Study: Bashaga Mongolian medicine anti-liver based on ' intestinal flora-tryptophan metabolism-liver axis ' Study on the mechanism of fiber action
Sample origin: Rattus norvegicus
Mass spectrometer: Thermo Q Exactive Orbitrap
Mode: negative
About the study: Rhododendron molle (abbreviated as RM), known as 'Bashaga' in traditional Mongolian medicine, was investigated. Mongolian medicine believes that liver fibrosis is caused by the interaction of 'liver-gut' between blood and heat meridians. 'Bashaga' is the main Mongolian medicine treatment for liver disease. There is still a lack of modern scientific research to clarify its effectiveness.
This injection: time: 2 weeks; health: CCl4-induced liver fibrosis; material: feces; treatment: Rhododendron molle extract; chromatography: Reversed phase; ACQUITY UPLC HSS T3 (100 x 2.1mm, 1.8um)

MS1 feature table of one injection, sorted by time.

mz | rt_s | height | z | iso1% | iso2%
473.3636 | 422 | 2.8e5 | - | - | -
604.1945 | 422 | 2.0e5 | - | - | -
323.2226 | 422 | 2.0e5 | - | - | -
343.2488 | 422 | 1.9e5 | - | - | -
606.1917 | 422 | 1.8e5 | - | - | -
263.1652 | 422 | 1.4e5 | - | - | -
345.2104 | 422 | 1.3e5 | - | - | -
163.9278 | 422 | 1.2e5 | - | - | -
677.3358 | 422 | 9.3e4 | - | - | -
240.9018 | 422 | 9.1e4 | - | - | -
136.9087 | 422 | 8.8e4 | - | - | -
215.8799 | 422 | 8.3e4 | - | - | -
166.8908 | 422 | 8.3e4 | - | - | -
521.3300 | 422 | 6.8e4 | - | - | -
247.8921 | 422 | 6.1e4 | - | - | -
476.3093 | 422 | 5.5e4 | - | - | -
226.8235 | 422 | 5.3e4 | - | - | -
118.9256 | 422 | 4.2e4 | - | - | -
175.9678 | 422 | 4.0e4 | - | - | -
178.9480 | 422 | 3.2e4 | - | - | -
623.4517 | 422 | 2.9e4 | - | - | -
148.9690 | 422 | 2.6e4 | - | - | -
549.3443 | 424 | 1.9e5 | - | - | -
316.2572 | 424 | 1.5e5 | - | - | -
201.8013 | 424 | 1.4e5 | - | - | -
489.3589 | 424 | 1.0e5 | - | - | -
153.8676 | 424 | 7.3e4 | - | - | -
392.2194 | 424 | 5.6e4 | - | - | -
218.8760 | 424 | 5.5e4 | - | - | -
172.8669 | 424 | 5.1e4 | - | - | -
525.3794 | 424 | 4.1e4 | - | - | -
157.8619 | 424 | 3.4e4 | - | - | -
112.9980 | 424 | 3.2e4 | - | - | -
169.8332 | 424 | 3.0e4 | - | - | -
219.8449 | 426 | 1.6e5 | - | - | -
144.9223 | 426 | 1.2e5 | - | - | -
405.2645 | 426 | 1.0e5 | - | - | -
565.3354 | 426 | 9.8e4 | - | - | -
136.8905 | 426 | 7.9e4 | - | - | -
114.9328 | 426 | 7.9e4 | - | - | -
393.2648 | 426 | 7.3e4 | - | - | -
341.2333 | 426 | 7.2e4 | - | - | -
215.8681 | 426 | 6.2e4 | - | - | -
116.9197 | 426 | 5.4e4 | - | - | -
297.2072 | 426 | 5.1e4 | - | - | -
155.8646 | 426 | 4.8e4 | - | - | -
135.8937 | 426 | 4.3e4 | - | - | -
237.0614 | 426 | 3.5e4 | - | - | -
439.2853 | 428 | 1.2e5 | - | - | -
523.3639 | 428 | 1.0e5 | - | - | -
451.3072 | 428 | 7.8e4 | - | - | -
100.9323 | 428 | 6.8e4 | - | - | -
557.3146 | 430 | 2.2e5 | - | - | -
165.0182 | 432 | 5.9e5 | - | - | -
475.2469 | 432 | 5.3e5 | - | - | -
497.2940 | 432 | 5.1e5 | - | - | -
513.2889 | 432 | 5.0e5 | - | - | -
873.5467 | 432 | 4.8e5 | 1 | 42 | -
126.9037 | 432 | 4.5e5 | - | - | -
311.1686 | 432 | 2.3e5 | - | - | -
435.3118 | 432 | 1.6e5 | - | - | -
506.2422 | 432 | 1.5e5 | - | - | -
425.2908 | 434 | 3.7e5 | - | - | -
499.3097 | 434 | 3.4e5 | - | - | -
883.5027 | 434 | 3.3e5 | - | - | -
381.2310 | 434 | 3.0e5 | - | - | -
453.3217 | 434 | 3.0e5 | - | - | -
735.4467 | 434 | 2.9e5 | - | - | -
475.3066 | 434 | 2.3e5 | - | - | -
377.2006 | 434 | 1.9e5 | - | - | -
391.2155 | 436 | 5.3e5 | - | - | -
527.3038 | 436 | 2.7e5 | - | - | -
884.5170 | 436 | 1.4e5 | - | - | -
564.3305 | 439 | 5.9e5 | 1 | 35 | -
135.9698 | 439 | 4.8e5 | - | - | -
451.2404 | 439 | 4.5e5 | - | - | -
474.2079 | 439 | 3.7e5 | - | - | -
164.8351 | 441 | 5.4e5 | - | - | -
552.1269 | 441 | 4.8e5 | 1 | 37 | 104
457.2571 | 441 | 4.4e5 | - | - | -
492.2359 | 441 | 3.0e5 | - | - | -
136.8620 | 441 | 2.7e5 | - | - | -
539.2166 | 441 | 2.3e5 | - | - | -
576.1876 | 441 | 2.2e5 | - | - | -
608.2870 | 441 | 2.1e5 | - | - | -
461.2792 | 441 | 1.9e5 | - | - | -
445.2958 | 441 | 7.6e4 | - | - | -
516.1498 | 443 | 5.8e5 | - | - | -
518.1464 | 443 | 4.8e5 | 1 | 46 | -
174.8280 | 443 | 4.4e5 | - | - | -
487.3434 | 443 | 4.3e5 | - | - | -
199.8490 | 443 | 3.9e5 | - | - | -
479.3743 | 443 | 3.8e5 | 1 | 41 | -
527.2602 | 443 | 3.3e5 | 1 | 35 | -
559.1973 | 443 | 3.2e5 | - | - | -
309.2071 | 443 | 2.7e5 | - | - | -
191.8543 | 443 | 2.4e5 | - | - | -
197.8891 | 443 | 2.2e5 | - | - | -
542.3694 | 443 | 2.0e5 | - | - | -
145.8611 | 443 | 1.9e5 | - | - | -
139.8716 | 443 | 1.5e5 | - | - | -
459.3109 | 443 | 1.5e5 | - | - | -
185.8648 | 443 | 1.3e5 | - | - | -
209.0450 | 443 | 1.2e5 | - | - | -
589.2296 | 443 | 1.0e5 | - | - | -
536.2064 | 443 | 1.0e5 | - | - | -
126.8798 | 443 | 1.0e5 | - | - | -
639.4471 | 443 | 9.2e4 | - | - | -
329.0281 | 443 | 9.2e4 | - | - | -
173.8304 | 443 | 9.0e4 | - | - | -
613.3785 | 443 | 8.4e4 | - | - | -
224.8030 | 443 | 8.0e4 | - | - | -
556.3489 | 443 | 7.7e4 | - | - | -
393.2665 | 445 | 1.6e5 | - | - | -
153.8989 | 445 | 1.3e5 | - | - | -
544.2510 | 445 | 1.2e5 | - | - | -
171.0191 | 445 | 1.0e5 | - | - | -
341.2334 | 445 | 1.0e5 | - | - | -
105.9591 | 445 | 4.8e4 | - | - | -
415.2815 | 447 | 3.8e5 | - | - | -
443.3490 | 447 | 1.6e5 | - | - | -
158.8457 | 447 | 8.4e4 | - | - | -
239.1286 | 447 | 8.1e4 | - | - | -
511.3637 | 447 | 7.6e4 | - | - | -
198.8525 | 447 | 7.5e4 | - | - | -
339.2538 | 447 | 5.5e4 | - | - | -
581.1890 | 449 | 5.8e5 | 1 | 30 | 54
635.2268 | 449 | 4.9e5 | - | - | -
591.1806 | 449 | 4.2e5 | - | - | -
585.2742 | 449 | 4.1e5 | 1 | 41 | -
555.2419 | 449 | 4.0e5 | - | - | -
589.1835 | 449 | 3.9e5 | - | - | -
574.2157 | 449 | 3.8e5 | - | - | -
637.2274 | 449 | 3.6e5 | - | - | -
593.1781 | 449 | 3.2e5 | - | - | -
591.2920 | 449 | 2.5e5 | - | - | -
463.3436 | 449 | 2.4e5 | - | - | -
293.2487 | 449 | 2.4e5 | - | - | -
102.9475 | 449 | 2.2e5 | - | - | -
441.3014 | 449 | 1.9e5 | - | - | -
618.2357 | 449 | 1.9e5 | - | - | -
475.3432 | 449 | 1.6e5 | - | - | -
523.3634 | 449 | 1.4e5 | - | - | -
525.3082 | 449 | 1.2e5 | - | - | -
229.1807 | 449 | 1.2e5 | - | - | -
591.2172 | 449 | 1.1e5 | - | - | -
204.9565 | 449 | 1.0e5 | - | - | -
216.0127 | 449 | 8.0e4 | - | - | -
361.2385 | 449 | 7.5e4 | - | - | -
195.1384 | 449 | 7.2e4 | - | - | -
496.3363 | 449 | 5.7e4 | - | - | -
551.3047 | 451 | 3.2e5 | 1 | 21 | -
620.1508 | 451 | 3.1e5 | - | - | -
146.9604 | 451 | 1.9e5 | - | - | -
669.2337 | 451 | 1.5e5 | - | - | -
584.2444 | 451 | 1.5e5 | - | - | -
337.2385 | 451 | 1.4e5 | - | - | -
626.1867 | 451 | 1.1e5 | - | - | -
169.8332 | 451 | 7.5e4 | - | - | -
676.1685 | 451 | 6.6e4 | - | - | -
519.3324 | 451 | 6.2e4 | - | - | -
494.3571 | 451 | 6.2e4 | - | - | -
568.3670 | 451 | 5.2e4 | - | - | -
478.3255 | 451 | 5.1e4 | - | - | -
433.2957 | 451 | 5.1e4 | - | - | -
642.4663 | 451 | 4.8e4 | - | - | -
521.3288 | 451 | 4.4e4 | - | - | -
379.2854 | 454 | 3.2e5 | - | - | -
373.2054 | 454 | 2.6e5 | - | - | -
448.3149 | 454 | 9.1e4 | - | - | -
457.2969 | 454 | 8.6e4 | - | - | -
123.9008 | 454 | 7.2e4 | - | - | -
455.2469 | 454 | 6.3e4 | - | - | -
653.3727 | 454 | 6.0e4 | - | - | -
226.8008 | 454 | 5.4e4 | - | - | -
533.2579 | 454 | 4.1e4 | - | - | -
195.9053 | 456 | 5.5e5 | - | - | -
540.3304 | 456 | 4.4e5 | - | - | -
124.8900 | 456 | 2.8e5 | - | - | -
186.8969 | 456 | 2.7e5 | - | - | -
170.8832 | 456 | 2.6e5 | - | - | -
224.9084 | 456 | 2.4e5 | - | - | -
225.9262 | 456 | 1.7e5 | - | - | -
503.3383 | 456 | 1.2e5 | - | - | -
208.9358 | 456 | 1.2e5 | - | - | -
180.9182 | 456 | 1.2e5 | - | - | -
103.9189 | 456 | 9.5e4 | - | - | -
213.9161 | 456 | 9.4e4 | - | - | -
212.8841 | 456 | 8.3e4 | - | - | -
222.8738 | 456 | 7.0e4 | - | - | -
423.2964 | 456 | 6.8e4 | - | - | -
240.9018 | 456 | 6.0e4 | - | - | -
239.9033 | 456 | 5.7e4 | - | - | -
104.9267 | 456 | 5.5e4 | - | - | -
149.9120 | 456 | 5.0e4 | - | - | -
491.3011 | 456 | 4.9e4 | - | - | -
337.8768 | 456 | 4.5e4 | - | - | -
161.8747 | 456 | 4.1e4 | - | - | -
178.9769 | 456 | 3.5e4 | - | - | -
528.3076 | 456 | 2.8e4 | - | - | -
291.1603 | 458 | 1.3e5 | - | - | -
320.8863 | 458 | 1.1e5 | - | - | -
341.2698 | 458 | 7.1e4 | - | - | -
625.4678 | 458 | 6.4e4 | - | - | -
511.3276 | 458 | 6.0e4 | - | - | -
580.3677 | 458 | 5.8e4 | - | - | -
328.0522 | 458 | 4.2e4 | - | - | -
347.2228 | 460 | 2.2e5 | - | - | -
277.1445 | 460 | 2.1e5 | - | - | -
481.2631 | 460 | 1.5e5 | - | - | -
449.2915 | 460 | 1.2e5 | 1 | 23 | -
529.3159 | 460 | 1.1e5 | - | - | -
336.8587 | 460 | 1.0e5 | - | - | -
525.2896 | 460 | 1.0e5 | - | - | -
402.2683 | 460 | 8.9e4 | - | - | -
188.8939 | 460 | 7.6e4 | - | - | -
224.8707 | 460 | 6.3e4 | - | - | -
423.1117 | 460 | 5.9e4 | - | - | -
389.2367 | 460 | 4.5e4 | - | - | -
523.2732 | 460 | 4.0e4 | - | - | -
308.8637 | 460 | 3.8e4 | - | - | -
498.2976 | 460 | 3.8e4 | - | - | -
176.0345 | 460 | 3.7e4 | - | - | -
555.3536 | 460 | 2.9e4 | - | - | -
520.2654 | 462 | 2.5e5 | - | - | -
548.3415 | 462 | 1.0e5 | 1 | 45 | -
492.3431 | 462 | 9.0e4 | - | - | -
235.9258 | 462 | 7.2e4 | - | - | -
407.2802 | 462 | 5.8e4 | - | - | -
481.2991 | 462 | 5.6e4 | - | - | -
503.2998 | 462 | 5.1e4 | - | - | -
545.3468 | 462 | 4.9e4 | - | - | -
188.9323 | 462 | 4.8e4 | - | - | -
549.3793 | 462 | 4.7e4 | - | - | -
405.2649 | 462 | 3.8e4 | - | - | -
705.4341 | 462 | 3.5e4 | - | - | -
206.9722 | 462 | 3.4e4 | - | - | -
333.2048 | 464 | 3.4e5 | - | - | -
725.3960 | 464 | 2.6e5 | - | - | -
475.3064 | 464 | 1.9e5 | - | - | -
564.3330 | 464 | 1.8e5 | - | - | -
573.3797 | 464 | 1.6e5 | - | - | -
699.3798 | 464 | 1.1e5 | 1 | 39 | -
241.1807 | 464 | 8.0e4 | - | - | -
314.2337 | 464 | 7.6e4 | - | - | -
487.3063 | 464 | 6.5e4 | - | - | -
524.3675 | 464 | 4.9e4 | - | - | -
525.3797 | 464 | 4.5e4 | - | - | -
259.9336 | 464 | 4.3e4 | - | - | -
304.9142 | 464 | 3.5e4 | - | - | -
200.8497 | 464 | 3.3e4 | - | - | -
111.0187 | 464 | 2.9e4 | - | - | -
112.9980 | 464 | 2.8e4 | - | - | -
279.2329 | 467 | 4.1e5 | 1 | 18 | -
323.2228 | 467 | 3.4e5 | - | - | -
356.2806 | 467 | 2.5e5 | - | - | -
431.3166 | 467 | 1.5e5 | - | - | -
587.3226 | 467 | 7.3e4 | - | - | -
211.9461 | 467 | 4.6e4 | - | - | -
511.2731 | 467 | 3.8e4 | - | - | -
522.3519 | 467 | 3.1e4 | - | - | -
519.3693 | 467 | 3.0e4 | - | - | -
472.8333 | 467 | 2.9e4 | - | - | -
270.2076 | 469 | 4.6e5 | - | - | -
209.9485 | 469 | 3.0e5 | - | - | -
339.2150 | 469 | 2.5e5 | - | - | -
191.9455 | 469 | 2.5e5 | - | - | -
434.0682 | 469 | 1.9e5 | - | - | -
580.3279 | 469 | 1.8e5 | 1 | 33 | -
222.8294 | 469 | 1.6e5 | - | - | -
354.1503 | 469 | 1.6e5 | - | - | -
224.8265 | 469 | 1.4e5 | - | - | -
298.2388 | 469 | 1.4e5 | - | - | -
390.1272 | 469 | 1.2e5 | - | - | -
158.9775 | 469 | 1.2e5 | - | - | -
180.8987 | 469 | 1.0e5 | - | - | -
445.3323 | 469 | 9.5e4 | - | - | -
569.4057 | 469 | 9.5e4 | - | - | -
568.1395 | 469 | 8.6e4 | - | - | -
566.1424 | 469 | 8.5e4 | - | - | -
401.1853 | 469 | 8.4e4 | - | - | -
436.0655 | 469 | 7.0e4 | - | - | -
136.9087 | 469 | 6.9e4 | - | - | -
463.3797 | 469 | 5.9e4 | - | - | -
400.0863 | 469 | 5.2e4 | - | - | -
182.9185 | 469 | 5.1e4 | - | - | -
456.1306 | 469 | 4.8e4 | - | - | -
497.3482 | 469 | 4.5e4 | - | - | -
164.9263 | 469 | 4.5e4 | - | - | -
226.8690 | 469 | 4.2e4 | - | - | -
275.9060 | 469 | 4.2e4 | - | - | -
494.1060 | 469 | 4.1e4 | - | - | -
198.8078 | 469 | 4.0e4 | - | - | -
494.3203 | 469 | 3.4e4 | - | - | -
190.8579 | 469 | 3.2e4 | - | - | -
371.1528 | 471 | 4.9e5 | 1 | 20 | 11
396.0926 | 471 | 4.5e5 | 1 | 21 | 72
351.2541 | 471 | 3.6e5 | 1 | 24 | -
478.2941 | 471 | 2.0e5 | - | - | -
432.0692 | 471 | 1.9e5 | - | - | -
505.3536 | 471 | 1.3e5 | - | - | -
363.2213 | 471 | 1.2e5 | - | - | -
406.1213 | 471 | 1.1e5 | - | - | -
439.1403 | 471 | 7.2e4 | - | - | -
416.1502 | 471 | 6.5e4 | - | - | -
473.2908 | 471 | 5.1e4 | - | - | -
459.3480 | 471 | 4.6e4 | - | - | -
255.2326 | 471 | 4.3e4 | - | - | -
471.0780 | 471 | 3.9e4 | - | - | -
557.3206 | 473 | 5.9e5 | 1 | 28 | 9
623.3249 | 473 | 3.9e5 | 1 | 40 | -
480.3095 | 473 | 3.3e5 | 1 | 23 | -
608.3181 | 473 | 3.3e5 | - | - | -
530.3020 | 473 | 2.5e5 | - | - | -
469.2967 | 473 | 2.1e5 | - | - | -
612.2607 | 473 | 1.3e5 | - | - | -
427.2511 | 473 | 1.2e5 | - | - | -
640.2557 | 473 | 9.4e4 | - | - | -
495.2787 | 473 | 8.4e4 | - | - | -
476.3462 | 473 | 5.1e4 | - | - | -
468.2817 | 473 | 4.6e4 | - | - | -
118.9315 | 473 | 2.7e4 | - | - | -
950.5810 | 475 | 2.3e5 | 1 | 54 | 32
499.3095 | 475 | 2.0e5 | 1 | 30 | -
207.9180 | 475 | 2.0e5 | - | - | -
315.2542 | 475 | 1.9e5 | - | - | -
291.1967 | 475 | 1.4e5 | - | - | -
439.2852 | 475 | 1.2e5 | - | - | -
505.3168 | 475 | 8.0e4 | - | - | -
199.8861 | 475 | 5.9e4 | - | - | -
144.9422 | 475 | 5.9e4 | - | - | -
170.8699 | 475 | 5.8e4 | - | - | -
498.2968 | 475 | 3.6e4 | - | - | -
324.8459 | 475 | 3.3e4 | - | - | -
146.0236 | 475 | 3.1e4 | - | - | -
219.8449 | 478 | 2.2e5 | - | - | -
257.8191 | 478 | 2.1e5 | - | - | -
125.8720 | 478 | 1.8e5 | - | - | -
221.8420 | 478 | 1.5e5 | - | - | -
163.9278 | 478 | 1.2e5 | - | - | -
217.8650 | 478 | 8.7e4 | - | - | -
232.8584 | 478 | 7.4e4 | - | - | -
242.9433 | 478 | 7.1e4 | - | - | -
178.8332 | 478 | 6.1e4 | - | - | -
176.8361 | 478 | 5.8e4 | - | - | -
225.8969 | 478 | 5.7e4 | - | - | -
493.2990 | 478 | 4.9e4 | - | - | -
257.2121 | 478 | 4.7e4 | - | - | -
210.9493 | 478 | 4.5e4 | - | - | -
229.8740 | 478 | 3.8e4 | - | - | -
517.3148 | 480 | 4.3e5 | - | - | -
507.3323 | 480 | 2.4e5 | 1 | 26 | -
659.5102 | 480 | 2.4e5 | 1 | 40 | -
255.8220 | 480 | 2.1e5 | - | - | -
548.3416 | 480 | 1.8e5 | - | - | -
215.8680 | 480 | 1.4e5 | - | - | -
407.2109 | 480 | 7.8e4 | - | - | -
307.8560 | 480 | 7.8e4 | - | - | -
247.8922 | 480 | 7.5e4 | - | - | -
193.0862 | 480 | 6.1e4 | - | - | -
411.8810 | 480 | 4.2e4 | - | - | -
242.8873 | 480 | 4.1e4 | - | - | -
178.9770 | 480 | 2.9e4 | - | - | -
429.2974 | 482 | 3.1e5 | 1 | 24 | -
512.3231 | 482 | 2.6e5 | - | - | -
549.2519 | 482 | 2.3e5 | - | - | -
566.3462 | 482 | 2.2e5 | - | - | -
205.8391 | 482 | 2.0e5 | - | - | -
534.3054 | 482 | 1.5e5 | 1 | 55 | -
127.8691 | 482 | 1.2e5 | - | - | -
605.3146 | 482 | 7.6e4 | - | - | -
471.3254 | 482 | 6.6e4 | - | - | -
161.8489 | 482 | 6.1e4 | - | - | -
192.9582 | 482 | 4.7e4 | - | - | -
303.2002 | 482 | 4.7e4 | - | - | -
533.2902 | 482 | 4.2e4 | - | - | -
207.8361 | 484 | 1.8e5 | - | - | -
321.2105 | 484 | 1.8e5 | - | - | -
441.2674 | 484 | 1.6e5 | - | - | -
561.3277 | 484 | 1.5e5 | - | - | -
540.3541 | 484 | 1.2e5 | 1 | 43 | -
551.3002 | 484 | 1.1e5 | - | - | -
537.3788 | 484 | 6.9e4 | - | - | -
465.3217 | 484 | 6.6e4 | - | - | -
565.2837 | 484 | 6.4e4 | - | - | -
356.0471 | 484 | 6.1e4 | - | - | -
226.8236 | 484 | 5.6e4 | - | - | -
225.1492 | 484 | 4.6e4 | - | - | -
163.9125 | 484 | 4.0e4 | - | - | -
508.3559 | 484 | 3.8e4 | - | - | -
616.1577 | 486 | 4.9e5 | - | - | -
618.1544 | 486 | 4.8e5 | - | - | -
601.2465 | 486 | 3.7e5 | 1 | 26 | -
576.3330 | 486 | 3.5e5 | - | - | -
698.9103 | 486 | 3.2e5 | - | - | -
469.3321 | 486 | 2.9e5 | - | - | -
343.2489 | 486 | 1.6e5 | - | - | -
591.2912 | 486 | 1.4e5 | - | - | -
585.2738 | 486 | 1.2e5 | - | - | -
441.1928 | 486 | 1.1e5 | 1 | 33 | -
